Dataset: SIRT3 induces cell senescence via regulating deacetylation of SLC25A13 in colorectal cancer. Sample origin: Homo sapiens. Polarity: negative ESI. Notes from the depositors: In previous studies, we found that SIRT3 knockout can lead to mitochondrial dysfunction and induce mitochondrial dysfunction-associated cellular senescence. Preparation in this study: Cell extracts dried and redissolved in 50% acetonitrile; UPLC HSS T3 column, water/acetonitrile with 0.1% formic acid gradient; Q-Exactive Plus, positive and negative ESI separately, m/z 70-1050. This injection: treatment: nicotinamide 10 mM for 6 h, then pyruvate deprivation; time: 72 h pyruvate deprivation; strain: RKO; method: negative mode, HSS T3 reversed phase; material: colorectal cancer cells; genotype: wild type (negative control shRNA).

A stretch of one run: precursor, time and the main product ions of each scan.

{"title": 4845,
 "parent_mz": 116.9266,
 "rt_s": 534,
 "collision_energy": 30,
 "mz_array": [116.927, 73.028, 99.924, 74.023, 99.007, 90.008, 72.007, 100.924, 59.012, 71.048],
 "intensity_array": [100, 34, 14, 4, 4, 2, 2, 2, 2, 1]}

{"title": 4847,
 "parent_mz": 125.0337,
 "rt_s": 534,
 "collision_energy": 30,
 "mz_array": [56.979, 57.974, 125.033, 83.023, 65.997, 67.028, 83.990, 98.023, 82.028],
 "intensity_array": [100, 64, 17, 11, 10, 7, 6, 6, 5]}

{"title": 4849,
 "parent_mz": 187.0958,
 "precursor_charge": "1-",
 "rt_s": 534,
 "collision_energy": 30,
 "mz_array": [125.095, 141.866, 187.096, 159.877, 61.987, 99.924, 126.098, 160.050, 169.085, 115.919, 97.064, 59.012, 133.039, 121.027, 116.927],
 "intensity_array": [100, 92, 85, 60, 21, 12, 8, 7, 6, 6, 6, 6, 5, 4, 4]}

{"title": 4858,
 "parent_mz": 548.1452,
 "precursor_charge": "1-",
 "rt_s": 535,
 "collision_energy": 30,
 "mz_array": [470.168, 171.005, 214.047, 78.957, 471.171, 152.994, 504.156, 548.145, 240.027],
 "intensity_array": [100, 58, 46, 31, 17, 12, 9, 8, 5]}

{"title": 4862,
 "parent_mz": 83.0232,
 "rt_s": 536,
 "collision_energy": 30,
 "mz_array": [83.023, 66.957],
 "intensity_array": [100, 1]}

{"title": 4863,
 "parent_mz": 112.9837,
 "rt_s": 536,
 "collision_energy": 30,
 "mz_array": [68.994, 112.984, 85.028, 69.033, 71.023, 69.103, 86.023, 72.007, 96.007],
 "intensity_array": [100, 7, 6, 6, 6, 5, 5, 4, 4]}

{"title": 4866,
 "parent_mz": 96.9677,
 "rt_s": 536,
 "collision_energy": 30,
 "mz_array": [78.957, 96.968],
 "intensity_array": [100, 18]}

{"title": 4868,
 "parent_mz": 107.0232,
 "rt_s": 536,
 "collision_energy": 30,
 "mz_array": [65.013, 65.997, 107.023, 64.005, 90.008],
 "intensity_array": [100, 37, 24, 10, 6]}

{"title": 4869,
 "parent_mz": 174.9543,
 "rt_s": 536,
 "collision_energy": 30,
 "mz_array": [146.959, 118.964, 174.954, 148.050, 134.034],
 "intensity_array": [100, 15, 8, 7, 6]}

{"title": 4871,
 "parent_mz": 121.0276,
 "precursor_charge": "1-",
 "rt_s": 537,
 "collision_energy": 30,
 "mz_array": [121.028, 94.028, 79.028, 82.015, 66.033, 67.028, 108.020, 95.023, 61.986, 65.997],
 "intensity_array": [100, 15, 3, 2, 2, 1, 1, 1, 1, 1]}

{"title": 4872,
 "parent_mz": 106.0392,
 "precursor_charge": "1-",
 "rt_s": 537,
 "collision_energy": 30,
 "mz_array": [106.039, 65.013, 64.018, 65.997, 64.005, 79.028],
 "intensity_array": [100, 23, 11, 8, 3, 1]}

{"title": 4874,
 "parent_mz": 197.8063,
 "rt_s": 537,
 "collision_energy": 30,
 "mz_array": [197.806, 162.837, 160.840, 103.918],
 "intensity_array": [100, 95, 36, 5]}
